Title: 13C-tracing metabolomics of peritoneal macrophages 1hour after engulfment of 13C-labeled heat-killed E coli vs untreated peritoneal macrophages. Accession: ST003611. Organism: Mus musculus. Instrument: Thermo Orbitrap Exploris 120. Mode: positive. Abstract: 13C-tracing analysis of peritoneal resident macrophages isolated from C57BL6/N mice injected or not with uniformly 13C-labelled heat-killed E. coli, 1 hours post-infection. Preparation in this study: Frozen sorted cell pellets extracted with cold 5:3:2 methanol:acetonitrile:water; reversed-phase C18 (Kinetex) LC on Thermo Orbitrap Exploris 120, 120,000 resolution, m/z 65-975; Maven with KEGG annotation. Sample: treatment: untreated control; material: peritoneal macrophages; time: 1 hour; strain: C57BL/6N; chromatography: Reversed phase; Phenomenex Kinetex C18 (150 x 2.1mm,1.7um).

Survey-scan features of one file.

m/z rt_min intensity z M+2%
138.103 3.23 2.9e5 - -
129.066 3.23 2.1e5 - -
131.082 3.23 1.9e5 - -
115.050 3.23 1.9e5 - -
139.098 3.23 7.9e4 - -
87.092 3.24 1.4e6 - -
128.118 3.24 1.3e6 - -
110.071 3.24 1.2e6 - -
126.103 3.24 1.1e6 - -
99.056 3.24 1.0e6 - -
97.076 3.24 9.3e5 - -
101.071 3.24 7.8e5 - -
111.092 3.24 7.5e5 - -
113.071 3.24 7.4e5 - -
112.087 3.24 6.1e5 - -
153.113 3.24 6.0e5 - -
122.071 3.24 3.6e5 - -
140.082 3.24 3.1e5 - -
123.079 3.24 3.0e5 - -
167.129 3.24 2.9e5 - -
165.113 3.24 2.9e5 - -
113.108 3.24 2.6e5 - -
603.445 3.24 1.9e5 1 -
86.079 3.24 1.7e5 - -
95.061 3.24 1.6e5 - -
152.118 3.24 1.6e5 - -
109.076 3.24 1.3e5 - -
72.081 3.24 1.1e5 - -
137.082 3.24 7.1e4 - -
647.944 3.24 6.3e5 2 -
645.466 3.24 4.2e5 2 -
650.422 3.24 3.4e5 2 -
598.489 3.24 2.3e5 1 -
74.060 3.24 2.1e5 - -
107.061 3.24 1.2e5 - -
628.408 3.25 3.8e5 2 -
554.463 3.25 2.7e5 1 -
110.522 3.25 6.8e4 - -
327.093 3.25 6.7e4 - -
625.931 3.26 7.7e5 2 -
623.453 3.26 5.6e5 2 -
385.178 3.26 4.0e5 1 -
559.418 3.26 2.3e5 1 -
453.166 3.26 8.4e4 - -
601.440 3.27 5.4e5 2 -
603.918 3.27 9.4e5 2 -
606.395 3.27 4.7e5 2 -
515.392 3.27 3.6e5 1 -
510.437 3.27 2.3e5 1 -
110.522 3.28 9.2e4 - -
559.295 3.29 2.7e5 1 -
582.371 3.29 1.7e5 1 -
466.410 3.29 1.5e5 1 -
537.313 3.29 1.4e5 1 -
554.340 3.29 8.1e4 - -
581.904 3.29 1.1e6 2 -
124.087 3.29 8.8e5 - -
99.056 3.29 8.1e5 - -
110.071 3.29 7.2e5 - -
97.076 3.29 6.0e5 - -
579.427 3.29 5.9e5 2 -
584.382 3.29 4.9e5 2 -
101.071 3.29 4.7e5 - -
471.366 3.29 4.6e5 1 -
111.092 3.29 4.3e5 - -
146.980 3.30 1.3e6 - -
427.339 3.30 4.5e5 1 -
686.938 3.30 9.8e4 2 -
422.384 3.30 1.4e5 - -
684.461 3.30 9.7e4 2 -
559.891 3.31 1.0e6 2 -
557.413 3.31 6.7e5 2 -
562.369 3.31 5.2e5 2 -
90.977 3.31 1.2e6 - -
554.393 3.31 9.9e4 - -
111.092 3.32 1.2e6 - -
112.087 3.32 8.7e5 - -
99.092 3.32 5.2e5 - -
101.035 3.32 5.1e5 - -
383.313 3.32 3.3e5 1 -
140.118 3.32 3.0e5 - -
70.065 3.32 2.9e5 - -
125.107 3.32 2.5e5 - -
114.103 3.32 2.1e5 - -
129.066 3.32 2.0e5 - -
103.087 3.32 1.7e5 - -
179.093 3.32 1.3e5 - -
378.358 3.32 9.7e4 - -
537.878 3.33 9.9e5 2 -
540.356 3.33 4.6e5 2 -
535.400 3.33 5.6e5 2 -
553.390 3.33 2.7e5 - -
664.926 3.33 1.4e5 2 -
662.448 3.33 8.5e4 2 -
515.865 3.35 8.9e5 2 -
518.343 3.35 4.7e5 2 -
513.387 3.35 4.1e5 2 -
99.056 3.35 1.3e6 - -
124.087 3.35 1.1e6 - -
97.076 3.35 8.5e5 - -
385.178 3.35 3.9e5 1 -
95.061 3.35 2.0e5 - -
82.053 3.35 1.1e5 - -
167.093 3.35 9.2e4 - -
194.140 3.36 1.7e5 - -
642.912 3.36 1.5e5 2 -
385.346 3.36 7.9e4 - -
176.106 3.36 7.3e4 - -
189.113 3.36 7.2e4 - -
645.390 3.36 6.6e4 2 -
493.852 3.37 6.2e5 2 -
496.330 3.37 3.6e5 2 -
491.374 3.37 2.7e5 2 -
111.522 3.37 1.5e5 - -
640.435 3.37 9.0e4 2 -
453.166 3.37 9.0e4 - -
101.035 3.38 4.8e5 - -
471.839 3.39 4.8e5 2 -
474.316 3.39 3.1e5 2 -
620.899 3.39 1.6e5 2 -
469.361 3.39 1.3e5 2 -
111.522 3.39 1.0e5 - -
540.405 3.39 8.1e4 - -
623.377 3.39 7.4e4 2 -
110.522 3.39 6.7e4 - -
618.421 3.39 1.0e5 2 -
99.056 3.40 1.3e6 - -
126.103 3.40 1.2e6 - -
110.071 3.40 1.2e6 - -
97.076 3.40 1.2e6 - -
111.092 3.40 1.0e6 - -
101.071 3.40 8.6e5 - -
112.087 3.40 7.8e5 - -
113.071 3.40 7.6e5 - -
284.295 3.40 5.2e5 1 -
122.071 3.40 5.0e5 - -
99.092 3.40 4.6e5 - -
123.079 3.40 3.9e5 - -
138.103 3.40 3.4e5 - -
70.065 3.40 3.4e5 - -
113.107 3.40 2.8e5 - -
179.093 3.40 1.6e5 - -
561.474 3.40 1.6e5 - -
531.408 3.40 1.3e5 1 -
749.180 3.40 8.8e4 1 44
605.383 3.40 7.3e4 - -
202.078 3.41 1.3e6 - -
146.980 3.41 1.1e6 - -
90.977 3.41 1.1e6 - -
452.303 3.41 1.9e5 2 -
554.372 3.41 1.7e5 - -
449.825 3.41 1.6e5 2 -
110.522 3.41 1.1e5 - -
876.662 3.41 7.3e4 - -
539.391 3.42 5.4e5 1 -
539.402 3.42 8.8e5 - -
553.369 3.42 5.4e5 - -
310.310 3.42 1.9e5 - -
601.364 3.42 1.3e5 2 -
596.408 3.42 1.2e5 2 -
126.103 3.42 1.4e6 - -
97.076 3.42 1.2e6 - -
99.056 3.42 1.1e6 - -
110.071 3.42 1.1e6 - -
110.020 3.42 1.0e6 - -
111.092 3.42 1.0e6 - -
153.113 3.42 8.8e5 - -
113.071 3.42 8.6e5 - -
101.071 3.42 8.4e5 - -
112.087 3.42 8.2e5 1 -
167.129 3.42 5.6e5 - -
151.098 3.42 5.1e5 - -
99.092 3.42 5.0e5 - -
122.071 3.42 4.4e5 - -
165.113 3.42 4.3e5 1 -
155.129 3.42 4.2e5 - -
560.471 3.42 3.8e5 - -
113.108 3.42 3.6e5 - -
161.082 3.42 3.2e5 - -
149.082 3.42 2.9e5 - -
179.129 3.42 2.4e5 - -
192.124 3.42 2.4e5 - -
181.145 3.42 2.3e5 - -
175.098 3.42 2.0e5 - -
150.103 3.42 1.9e5 - -
180.124 3.42 1.8e5 - -
196.156 3.42 1.6e5 - -
208.156 3.42 1.5e5 - -
206.140 3.42 1.3e5 - -
188.093 3.42 1.1e5 - -
204.124 3.42 1.1e5 - -
166.134 3.42 1.1e5 - -
235.167 3.42 9.3e4 - -
156.150 3.42 8.5e4 - -
200.093 3.42 8.3e4 - -
160.074 3.42 8.2e4 - -
598.886 3.43 2.1e5 2 -
152.082 3.43 8.5e4 - -
529.408 3.43 9.6e4 1 -
832.636 3.43 9.1e4 - -
837.592 3.43 7.5e4 - -
170.093 3.44 1.0e5 - -
127.087 3.44 8.8e4 - -
115.123 3.44 7.1e4 - -
615.158 3.45 8.9e4 1 -
832.664 3.45 7.1e4 - -
576.873 3.46 1.5e5 2 -
579.351 3.46 9.6e4 2 -
574.395 3.46 7.7e4 2 -
97.076 3.47 1.3e6 - -
111.092 3.47 1.3e6 1 -
112.087 3.47 1.1e6 - -
153.113 3.47 1.1e6 1 -
101.071 3.47 1.0e6 - -
113.071 3.47 8.2e5 1 -
163.098 3.47 6.3e5 - -
167.129 3.47 6.0e5 - -
122.071 3.47 5.8e5 - -
151.098 3.47 5.8e5 - -
99.092 3.47 5.8e5 - -
155.129 3.47 5.2e5 - -
123.079 3.47 5.0e5 - -
165.113 3.47 4.7e5 - -
138.103 3.47 4.6e5 - -
113.108 3.47 4.0e5 - -
136.087 3.47 3.6e5 - -
169.145 3.47 3.3e5 - -
131.082 3.47 3.2e5 - -
140.118 3.47 3.2e5 - -
140.082 3.47 3.1e5 - -
152.118 3.47 3.0e5 - -
149.082 3.47 3.0e5 - -
101.108 3.47 2.7e5 - -
129.066 3.47 2.7e5 - -
194.140 3.47 2.6e5 - -
70.065 3.47 2.6e5 - -
125.107 3.47 2.5e5 - -
95.061 3.47 2.5e5 - -
192.124 3.47 2.4e5 - -
114.103 3.47 2.4e5 - -
181.145 3.47 2.3e5 - -
115.050 3.47 2.3e5 - -
179.129 3.47 2.2e5 - -
74.060 3.47 2.1e5 - -
154.134 3.47 2.0e5 - -
178.109 3.47 2.0e5 - -
177.113 3.47 2.0e5 - -
72.081 3.47 1.7e5 - -
150.103 3.47 1.7e5 - -
109.076 3.47 1.7e5 - -
142.134 3.47 1.7e5 - -
208.156 3.47 1.7e5 - -
196.156 3.47 1.7e5 - -
98.072 3.47 1.6e5 - -
120.056 3.47 1.5e5 - -
190.109 3.47 1.5e5 - -
96.068 3.47 1.3e5 - -
176.093 3.47 1.2e5 - -
137.082 3.47 1.2e5 - -
119.082 3.47 1.2e5 - -
139.098 3.47 1.1e5 - -
167.093 3.47 1.0e5 - -
148.087 3.47 1.0e5 - -
171.160 3.47 1.0e5 - -
138.066 3.47 1.0e5 - -
76.039 3.47 1.0e5 - -
183.160 3.47 9.9e4 - -
164.118 3.47 9.8e4 - -
191.129 3.47 9.3e4 - -
220.156 3.47 9.3e4 - -
195.160 3.47 9.2e4 - -
193.145 3.47 9.0e4 - -
233.151 3.47 8.8e4 - -
210.171 3.47 8.8e4 - -
169.108 3.47 8.5e4 - -
121.064 3.47 7.7e4 - -
108.056 3.47 7.6e4 - -
219.135 3.47 7.6e4 - -
181.108 3.47 7.2e4 - -
165.077 3.47 7.2e4 - -
134.071 3.47 6.9e4 - -
129.102 3.47 6.8e4 - -
231.135 3.47 6.8e4 - -
147.067 3.47 6.7e4 - -
744.585 3.48 8.9e4 1 -
749.539 3.48 8.0e4 - -
87.092 3.49 1.3e6 - -
554.860 3.49 1.5e5 2 -
101.035 3.50 6.3e5 - -
700.557 3.50 1.1e5 1 -
557.337 3.50 1.0e5 2 -
705.512 3.50 8.5e4 1 -
90.977 3.50 1.3e6 - -
90.977 3.52 1.3e6 - -
111.522 3.52 1.4e5 - -
656.531 3.52 1.1e5 1 -
661.486 3.52 8.7e4 1 -
99.056 3.53 9.2e5 - -
87.092 3.53 1.3e6 - -
532.847 3.53 8.4e4 - -
535.324 3.53 8.0e4 2 -
612.505 3.54 9.0e4 - -
617.460 3.54 7.5e4 - -
161.082 3.55 1.6e5 - -
175.098 3.55 1.2e5 - -
96.068 3.55 1.6e5 - -
110.522 3.55 9.4e4 - -
126.103 3.57 1.4e6 - -
97.076 3.57 1.1e6 - -
111.092 3.57 1.0e6 1 -
804.265 3.57 4.7e5 1 57
138.103 3.57 3.7e5 - -
640.195 3.57 3.2e5 1 30
645.151 3.57 2.6e5 1 28
797.162 3.57 2.5e5 1 69
140.118 3.57 2.5e5 - -
74.060 3.57 2.2e5 - -
125.107 3.57 2.1e5 - -
86.799 3.57 1.9e5 - -
109.076 3.57 1.8e5 - -
86.249 3.57 1.3e5 - -
568.479 3.57 1.1e5 - -
119.082 3.57 1.0e5 - -
86.910 3.57 9.6e4 - -
573.434 3.57 8.6e4 - -
371.101 3.57 8.1e4 - -
110.071 3.57 1.2e6 1 -
101.071 3.57 9.1e5 - -
112.087 3.57 7.6e5 - -
113.071 3.57 7.5e5 - -
153.113 3.57 7.0e5 - -
101.035 3.57 6.8e5 - -
123.079 3.57 5.3e5 - -
122.071 3.57 4.3e5 - -
151.098 3.57 3.9e5 - -
741.196 3.57 3.6e5 1 41
113.108 3.57 3.3e5 - -
136.087 3.57 2.7e5 - -
129.066 3.57 2.7e5 - -
95.061 3.57 2.1e5 - -
101.108 3.57 2.1e5 - -
72.081 3.57 1.9e5 - -
76.039 3.57 1.5e5 - -
365.320 3.57 1.2e5 - -
121.064 3.57 8.1e4 - -
802.248 3.58 8.4e4 1 -
521.135 3.59 1.6e5 1 -
110.522 3.59 8.9e4 - -
520.139 3.59 2.6e5 - -
111.522 3.59 1.4e5 - -
529.408 3.59 1.1e5 - -
524.453 3.59 7.0e4 - -
503.108 3.59 6.6e4 - -
110.020 3.60 1.2e6 - -
540.159 3.60 4.3e5 1 7
543.118 3.60 9.0e5 1 -
110.522 3.60 1.0e5 - -
128.118 3.61 1.1e6 - -
151.098 3.61 4.8e5 - -
167.129 3.61 4.6e5 - -
165.113 3.61 4.6e5 - -
169.145 3.61 2.9e5 - -
152.118 3.61 2.6e5 - -
179.129 3.61 2.5e5 - -
161.082 3.61 2.4e5 - -
194.140 3.61 2.2e5 - -
192.124 3.61 2.2e5 - -
181.145 3.61 2.2e5 - -
177.113 3.61 2.0e5 - -
206.140 3.61 2.0e5 - -
178.109 3.61 1.8e5 - -
180.124 3.61 1.8e5 - -
150.103 3.61 1.7e5 - -
485.381 3.61 1.3e5 1 -
235.167 3.61 1.1e5 - -
204.124 3.61 1.1e5 - -
220.156 3.61 1.0e5 - -
233.151 3.61 1.0e5 - -
210.171 3.61 8.7e4 - -
222.171 3.61 7.7e4 - -
164.118 3.61 7.5e4 - -
218.140 3.61 7.3e4 - -
188.093 3.61 7.3e4 - -
182.140 3.61 7.0e4 - -
219.135 3.61 6.5e4 - -
110.071 3.61 9.2e5 - -
519.139 3.61 6.9e5 - -
557.095 3.61 3.9e5 1 -
545.116 3.61 1.0e5 1 -
564.197 3.62 6.0e5 1 25
536.145 3.62 9.3e4 - -
744.225 3.62 7.7e4 1 -
559.092 3.63 1.3e5 - -
441.355 3.63 1.1e5 1 -
110.522 3.63 1.0e5 - -
749.180 3.63 9.4e4 - -
750.181 3.63 7.3e4 1 -
101.071 3.64 7.8e5 - -
175.098 3.65 1.1e5 - -
176.093 3.65 7.6e4 - -
